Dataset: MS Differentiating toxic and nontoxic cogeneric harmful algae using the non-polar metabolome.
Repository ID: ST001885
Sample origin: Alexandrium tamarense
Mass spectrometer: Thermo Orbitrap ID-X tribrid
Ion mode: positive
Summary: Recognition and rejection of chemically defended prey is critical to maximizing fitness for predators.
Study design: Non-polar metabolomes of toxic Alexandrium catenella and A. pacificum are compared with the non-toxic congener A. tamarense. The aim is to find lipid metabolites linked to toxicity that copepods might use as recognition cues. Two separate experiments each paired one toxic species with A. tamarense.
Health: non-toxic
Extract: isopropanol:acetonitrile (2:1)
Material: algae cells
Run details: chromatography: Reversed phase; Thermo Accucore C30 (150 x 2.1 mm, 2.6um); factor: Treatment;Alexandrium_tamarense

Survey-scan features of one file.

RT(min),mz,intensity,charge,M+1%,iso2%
6.78,1551.071,6.5e5,1,105,-
6.78,372.319,5.6e5,-,-,-
6.78,1802.259,5.1e5,1,129,107
6.78,1118.829,4.1e5,-,-,-
6.78,804.672,4.1e5,-,-,-
6.78,565.567,3.8e5,-,-,-
6.78,1004.792,3.2e5,-,-,-
6.78,924.708,2.9e5,1,82,-
6.79,714.603,2.0e6,1,52,-
6.79,988.739,1.5e6,1,67,-
6.79,1797.304,1.2e6,1,133,66
6.79,900.729,1.1e6,1,55,-
6.79,880.703,8.6e5,-,-,-
6.79,1120.802,5.7e5,1,70,-
6.79,1246.850,5.3e5,1,68,-
6.79,1062.837,4.8e5,-,-,-
6.79,740.640,3.3e5,-,-,-
6.79,845.648,3.2e5,-,-,-
6.79,798.588,3.2e5,-,-,-
6.80,915.748,1.6e6,1,27,-
6.80,1847.319,1.5e6,1,125,94
6.80,978.755,1.4e6,1,99,-
6.80,647.459,1.4e6,1,65,-
6.80,918.740,1.3e6,1,88,-
6.80,988.818,1.1e6,1,72,-
6.80,953.606,1.0e6,1,61,-
6.80,992.770,8.7e5,1,69,-
6.80,974.723,8.5e5,1,64,-
6.80,173.448,8.2e5,-,-,-
6.80,1852.274,6.9e5,1,130,85
6.80,509.548,6.8e5,-,-,-
6.80,913.632,6.3e5,1,83,-
6.80,609.666,4.2e5,-,-,-
6.80,974.745,3.5e5,-,-,-
6.80,388.342,3.5e5,-,-,-
6.80,950.781,3.1e5,1,50,-
6.81,858.661,2.1e6,1,57,-
6.81,1192.932,1.8e6,1,105,38
6.81,944.755,1.7e6,1,66,20
6.81,371.316,1.7e6,-,-,-
6.81,1014.833,1.3e6,1,83,-
6.81,508.545,1.1e6,-,-,-
6.81,1028.849,9.3e5,1,65,33
6.81,764.575,8.7e5,1,54,-
6.81,856.703,8.2e5,1,59,-
6.81,1460.975,7.1e5,1,47,-
6.81,897.680,7.0e5,-,-,-
6.81,1332.913,4.2e5,-,-,-
6.81,928.739,3.7e5,-,-,-
6.81,663.454,3.2e5,-,-,-
6.81,972.786,3.0e5,-,-,-
6.81,950.744,1.9e6,1,63,-
6.81,847.646,1.0e6,1,54,-
6.81,1232.964,4.9e5,1,95,-
6.81,996.777,4.5e5,-,-,-
6.81,1061.834,3.9e5,-,-,-
6.81,1713.127,3.8e5,1,106,-
6.81,917.725,3.7e5,-,-,-
6.81,1214.880,3.4e5,-,-,-
6.81,776.640,2.8e5,-,-,-
6.82,1149.757,2.8e6,1,64,29
6.82,1170.818,2.4e6,1,75,34
6.82,1130.787,3.5e5,1,93,-
6.82,1080.871,3.3e5,-,-,-
6.83,884.734,1.3e6,1,69,23
6.83,917.579,8.5e5,1,74,-
6.83,1078.864,7.1e5,-,-,-
6.83,1006.807,6.0e5,1,57,-
6.83,958.749,5.9e5,1,68,-
6.83,891.527,4.4e5,-,-,-
6.83,1534.170,4.4e5,1,120,-
6.83,909.550,3.0e5,-,-,-
6.84,1216.065,3.0e6,1,74,33
6.84,994.771,2.1e6,1,74,-
6.84,579.535,1.7e6,1,34,-
6.84,1064.849,1.5e6,1,66,28
6.84,930.719,1.3e6,1,63,-
6.84,1211.110,8.5e5,1,83,-
6.84,1049.726,5.4e5,1,63,-
6.84,955.700,4.3e5,1,81,-
6.84,687.515,3.3e5,-,-,-
6.84,313.274,2.8e5,-,-,-
6.85,537.572,2.3e6,1,35,-
6.85,1000.760,1.4e6,1,80,-
6.85,1007.289,1.3e6,1,73,67
6.85,638.692,1.0e6,1,60,-
6.85,1486.170,6.7e5,1,125,44
6.85,926.724,3.5e5,1,70,-
6.85,1218.366,2.8e5,1,98,110
6.85,716.640,2.7e5,-,-,-
6.86,1070.787,2.4e6,1,65,23
6.86,624.677,1.5e6,1,52,-
6.86,896.677,8.1e5,-,-,-
6.86,940.739,7.0e5,1,54,-
6.86,908.734,6.6e5,1,71,-
6.86,1176.901,5.6e5,1,84,-
6.86,1001.541,5.3e5,1,73,50
6.86,1202.808,4.0e5,1,75,-
6.86,1005.716,3.7e5,1,73,-
6.86,1026.776,3.4e5,1,58,-
6.86,1008.309,3.3e5,1,61,-
6.87,1122.785,1.7e6,1,94,35
6.87,1196.834,1.2e6,1,95,45
6.87,872.677,1.1e6,1,53,-
6.87,1807.294,6.3e5,-,-,-
6.87,1536.185,5.0e5,1,99,-
6.87,905.606,3.0e5,-,-,-
6.87,1806.290,2.9e5,-,-,-
6.88,1851.350,1.2e6,1,118,60
6.88,990.755,9.3e5,1,75,-
6.88,955.621,8.5e5,1,56,-
6.88,1801.334,7.3e5,1,111,76
6.88,976.739,6.6e5,1,67,-
6.88,1148.825,6.6e5,-,-,-
6.88,1856.306,5.7e5,1,107,-
6.88,881.706,5.6e5,-,-,-
6.88,963.709,5.6e5,-,-,-
6.88,680.480,4.9e5,-,-,-
6.88,1179.868,3.6e5,-,-,-
6.88,1700.292,3.0e5,-,-,-
6.88,819.822,3.0e5,-,-,-
6.89,1146.817,1.4e6,-,-,-
6.89,1308.913,1.1e6,1,74,39
6.89,946.692,9.3e5,1,74,-
6.89,1749.303,7.7e5,1,146,92
6.89,850.713,7.2e5,1,59,-
6.89,1754.259,5.8e5,1,136,104
6.90,1096.802,1.5e6,1,67,-
6.90,882.719,1.2e6,1,62,-
6.90,1022.754,1.0e6,1,67,-
6.90,830.688,6.4e5,1,54,-
6.90,846.661,6.1e5,1,68,-
6.90,338.342,5.1e5,-,-,-
6.90,1647.257,5.1e5,1,133,42
6.90,853.574,5.0e5,1,60,-
6.90,952.796,4.3e5,1,49,-
6.90,874.692,4.3e5,1,82,-
6.90,876.729,3.6e5,-,-,-
6.90,872.734,3.1e5,1,66,-
6.90,541.426,3.0e5,-,-,-
6.90,855.669,3.0e5,1,48,-
6.90,1007.635,3.0e5,-,-,-
6.90,900.765,2.8e5,1,48,-
6.91,984.765,1.9e6,1,62,22
6.91,820.645,1.5e6,1,67,-
6.91,928.739,6.1e5,1,82,-
6.91,1002.812,5.5e5,1,80,-
6.91,1652.212,4.7e5,1,113,-
6.91,1062.797,4.1e5,1,66,-
6.91,943.758,3.9e5,-,-,-
6.91,758.630,3.7e5,-,-,-
6.91,205.086,3.1e5,-,-,-
6.91,800.604,3.0e5,-,-,-
6.91,814.620,3.0e5,-,-,-
6.92,863.616,9.2e5,1,59,16
6.92,750.559,8.5e5,-,-,-
6.92,1166.865,7.1e5,1,46,-
6.92,960.765,4.2e5,1,79,-
6.92,940.708,3.9e5,-,-,-
6.92,989.721,3.8e5,1,80,-
6.92,652.672,3.4e5,-,-,-
6.92,553.440,3.3e5,-,-,-
6.93,932.734,2.2e6,1,59,-
6.93,436.342,8.3e5,-,-,-
6.93,808.645,5.7e5,1,39,-
6.93,890.687,4.1e5,1,66,-
6.93,938.692,4.0e5,-,-,-
6.93,1016.828,3.5e5,1,93,-
6.93,413.266,7.5e5,1,27,-
6.93,900.729,5.2e5,1,63,-
6.94,1178.917,1.2e6,1,82,38
6.94,915.647,1.2e6,1,61,-
6.94,744.593,1.1e6,1,61,-
6.94,834.718,9.2e5,1,60,-
6.94,780.629,8.2e5,1,53,-
6.94,980.770,5.9e5,-,-,-
6.94,839.674,4.5e5,1,83,-
6.94,994.786,3.5e5,-,-,-
6.95,1192.881,7.9e5,1,68,26
6.95,982.749,7.2e5,1,80,-
6.95,552.433,5.0e5,-,-,-
6.96,965.663,2.4e6,1,65,-
6.96,988.739,1.3e6,-,-,-
6.96,553.441,1.0e6,1,46,-
6.96,972.708,6.8e5,1,70,-
6.96,860.734,4.1e5,1,64,-
6.96,936.766,3.2e5,-,-,-
6.97,1030.786,1.2e6,1,76,-
6.97,899.695,9.1e5,1,47,-
6.97,1044.802,7.6e5,1,93,-
6.97,964.721,7.1e5,-,-,-
6.97,1095.323,5.1e5,1,88,80
6.97,946.770,3.7e5,1,64,-
6.97,1016.849,3.6e5,1,82,-
6.97,1082.328,3.4e5,1,62,57
6.97,1030.865,3.0e5,-,-,-
6.97,1313.048,2.9e5,1,92,48
6.97,1052.828,2.8e5,1,76,-
6.98,894.739,3.0e6,1,44,17
6.98,964.817,2.6e6,1,57,19
6.98,1081.308,2.4e6,1,94,83
6.98,948.708,1.6e6,1,74,-
6.98,978.833,1.6e6,1,60,15
6.98,990.833,1.3e6,1,77,23
6.98,1004.849,1.0e6,1,76,36
6.98,877.711,3.4e5,-,-,-
6.98,848.675,3.3e5,-,-,-
6.98,1758.289,2.8e5,1,161,104
6.99,822.661,1.3e6,1,51,20
6.99,1657.246,6.7e5,-,-,-
6.99,890.724,6.2e5,1,61,-
6.99,855.590,5.3e5,1,47,-
6.99,1219.952,4.7e5,-,-,-
6.99,1656.243,4.0e5,-,-,-
6.99,747.608,4.0e5,1,40,-
6.99,1651.288,3.9e5,1,131,76
6.99,876.708,3.7e5,-,-,-
6.99,1218.948,3.6e5,-,-,-
6.99,886.750,3.4e5,1,78,-
7.00,930.755,7.5e5,-,-,-
7.00,917.579,5.2e5,1,62,-
7.00,944.770,5.0e5,-,-,-
7.00,958.750,4.7e5,-,-,-
7.00,1108.802,4.6e5,1,47,-
7.01,865.632,9.2e5,1,67,24
7.01,1085.847,4.6e5,1,67,-
7.01,915.705,3.1e5,-,-,-
7.02,796.682,2.8e6,1,52,15
7.02,1573.967,2.0e6,1,88,48
7.02,964.739,2.0e6,1,78,37
7.02,712.588,1.5e6,1,42,-
7.02,832.703,1.2e6,1,56,-
7.02,910.750,9.1e5,1,67,17
7.02,992.791,7.4e5,1,58,-
7.02,846.661,6.9e5,1,57,-
7.02,892.703,5.5e5,-,-,-
7.02,916.797,4.7e5,1,62,-
7.02,740.619,4.2e5,-,-,-
7.02,952.760,4.1e5,1,56,-
7.02,889.689,3.7e5,-,-,-
7.02,734.630,3.7e5,-,-,-
7.02,837.658,3.5e5,1,51,-
7.02,955.816,2.8e5,-,-,-
7.02,717.543,2.8e5,-,-,-
7.03,1020.802,2.0e6,1,86,-
7.03,928.739,9.4e5,1,70,-
7.03,902.781,9.2e5,1,54,-
7.03,942.755,6.6e5,1,75,-
7.03,863.616,5.7e5,-,-,-
7.03,695.561,4.7e5,1,33,-
7.03,957.637,3.9e5,1,62,-
7.03,929.616,3.3e5,1,64,-
7.03,978.755,3.1e5,1,49,-
7.03,768.651,3.0e5,1,33,-
7.04,970.786,2.7e6,1,59,-
7.04,884.734,1.2e6,-,-,-
7.04,917.663,1.2e6,1,60,19
7.04,1077.758,6.5e5,1,68,36
7.04,808.703,2.9e5,-,-,-
7.04,1158.818,2.6e6,1,68,34
7.04,924.708,2.5e6,1,52,15
7.04,1056.802,2.1e6,1,72,22
7.04,982.786,1.3e6,1,67,26
7.04,940.739,9.5e5,-,-,-
7.04,918.718,7.8e5,1,52,23
7.04,996.802,7.4e5,1,61,-
7.04,711.734,6.4e5,1,48,-
7.04,1103.773,4.8e5,1,84,-
7.04,1007.652,3.0e5,-,-,-
7.04,1004.828,2.9e5,-,-,-
7.04,836.734,2.9e5,-,-,-
7.04,1163.773,2.8e5,-,-,-
7.05,991.679,2.9e6,1,67,32
7.05,1014.755,1.8e6,1,72,-
7.05,1070.817,1.5e6,1,77,-
7.05,1046.817,1.4e6,1,65,26
7.05,990.754,1.3e6,1,88,-
7.05,898.692,1.2e6,-,-,-
7.05,697.718,1.1e6,1,51,-
7.05,934.750,1.0e6,-,-,-
7.05,882.719,6.1e5,-,-,-
7.05,983.653,2.8e5,-,-,-
7.06,967.679,2.3e6,1,66,29
7.06,1606.153,2.2e6,1,111,61
7.06,1032.802,1.7e6,1,75,36
7.06,882.697,7.1e5,1,71,-
7.06,784.645,6.4e5,1,40,-
7.07,885.738,7.9e5,-,-,-
7.07,1250.881,4.2e5,-,-,-
7.07,1229.820,3.9e5,1,93,50
7.07,1056.821,3.8e5,-,-,-
7.07,938.781,3.4e5,-,-,-
7.07,1058.787,3.4e5,-,-,-
7.07,954.812,3.3e5,-,-,-
7.07,742.635,3.2e5,-,-,-
7.07,1124.834,3.0e5,1,81,-
7.07,772.645,3.0e5,-,-,-
7.08,804.672,2.0e6,1,53,14
7.08,864.708,1.9e6,1,67,-
7.08,810.661,8.3e5,1,55,-
7.08,810.697,6.6e5,1,62,-
7.08,922.777,4.3e5,-,-,-
7.08,901.548,4.3e5,1,69,-
7.08,824.713,4.2e5,1,61,-
7.08,810.719,3.9e5,-,-,-
7.08,888.765,2.7e5,-,-,-
7.09,1082.836,3.0e6,1,64,24
7.09,623.681,3.0e5,-,-,-
7.09,1099.862,2.9e5,1,96,-
7.10,1155.327,2.1e6,1,89,82
7.10,536.577,6.7e5,1,31,-
7.10,1169.342,5.7e5,1,83,70
7.10,1251.884,4.8e5,-,-,-
7.10,1156.348,3.2e5,1,75,88
7.11,972.801,2.4e6,1,67,25
7.11,916.739,2.0e6,1,60,-
7.11,990.797,8.0e5,1,62,-
7.11,1017.694,4.6e5,1,91,-
7.11,760.645,4.5e5,1,40,-
7.11,1442.090,3.8e5,1,76,41
7.11,1272.128,3.4e5,-,-,-
7.12,642.603,2.2e6,1,60,-
7.12,647.559,1.1e6,1,31,-
7.12,915.718,7.6e5,-,-,-
7.12,959.653,6.1e5,1,88,-
7.12,994.786,6.1e5,1,73,-
7.12,878.745,4.8e5,-,-,-
7.12,1568.248,4.2e5,1,107,-
7.12,980.771,4.0e5,1,53,-
7.12,1040.770,3.0e5,-,-,-
7.12,909.638,3.0e5,-,-,-
7.12,715.546,3.0e5,1,69,-
7.12,1010.781,2.9e5,-,-,-
7.12,480.396,2.8e5,-,-,-
7.13,950.723,2.0e6,1,65,22
7.13,865.711,5.7e5,1,65,-
7.13,1082.817,4.4e5,1,72,-
7.13,1910.431,4.4e5,1,42,-
7.13,1096.833,3.8e5,1,96,-
7.13,1859.411,3.6e5,1,139,82
7.13,622.577,3.4e5,-,-,-
7.13,607.566,3.0e5,-,-,-
7.14,993.694,2.8e6,1,79,31
7.14,1016.770,1.9e6,1,97,-
7.14,1341.079,1.0e6,1,75,45
7.14,887.753,4.0e5,-,-,-
7.14,977.742,3.7e5,-,-,-
7.14,565.603,2.9e5,-,-,-
7.15,920.771,2.5e6,1,59,21
7.15,1072.833,1.9e6,1,84,40
7.15,936.766,8.8e5,1,65,-
7.15,948.786,8.0e5,1,62,-
7.15,1781.366,5.1e5,1,170,109
7.15,1000.739,5.0e5,1,95,-
7.15,932.734,4.9e5,-,-,-
7.15,901.710,4.3e5,-,-,-
7.15,1033.884,4.1e5,-,-,-
7.15,1032.880,3.1e5,-,-,-
7.15,1786.320,2.8e5,-,-,-
7.15,1096.852,1.5e6,1,78,-
7.15,786.661,1.2e6,1,60,-
7.15,933.619,7.0e5,-,-,-
7.15,748.645,5.9e5,1,37,-
7.15,1018.864,5.4e5,1,88,-
7.15,1787.324,5.2e5,1,64,38
7.15,834.718,4.5e5,-,-,-
7.15,1006.843,3.8e5,1,51,-
7.15,1831.382,3.6e5,1,175,76
7.15,1300.036,3.6e5,-,-,-
7.15,1490.201,3.4e5,1,103,-
7.15,1808.385,3.3e5,1,141,-
7.15,1836.337,3.1e5,1,113,74
7.15,1857.398,2.8e5,-,-,-
7.15,879.648,2.8e5,-,-,-
7.16,1703.319,1.5e6,1,129,73
7.16,824.677,1.3e6,1,48,-
7.16,1679.319,5.3e5,1,125,-
7.16,1546.187,5.2e5,1,44,-
7.16,928.760,5.1e5,1,70,-
7.16,859.722,4.7e5,-,-,-
7.16,982.750,4.5e5,-,-,-
7.16,1545.185,3.4e5,-,-,-
7.16,843.543,3.1e5,-,-,-
7.16,919.759,3.0e5,-,-,-
7.17,874.692,2.8e6,1,66,16
7.17,848.677,2.6e6,1,64,13
7.17,798.661,1.2e6,1,54,18
7.17,1729.335,9.6e5,1,129,97
7.17,902.723,8.7e5,1,54,-
7.17,1708.274,7.4e5,1,154,-
7.17,1734.291,6.3e5,1,123,100
7.17,946.613,5.5e5,-,-,-
7.17,945.610,5.3e5,-,-,-
7.17,943.758,3.6e5,-,-,-
7.17,882.755,3.5e5,-,-,-
7.17,718.635,2.9e5,-,-,-
7.17,920.734,2.8e5,-,-,-
7.18,881.606,9.0e5,1,44,-
7.18,907.621,3.9e5,1,64,-
7.19,813.680,1.1e6,1,32,-
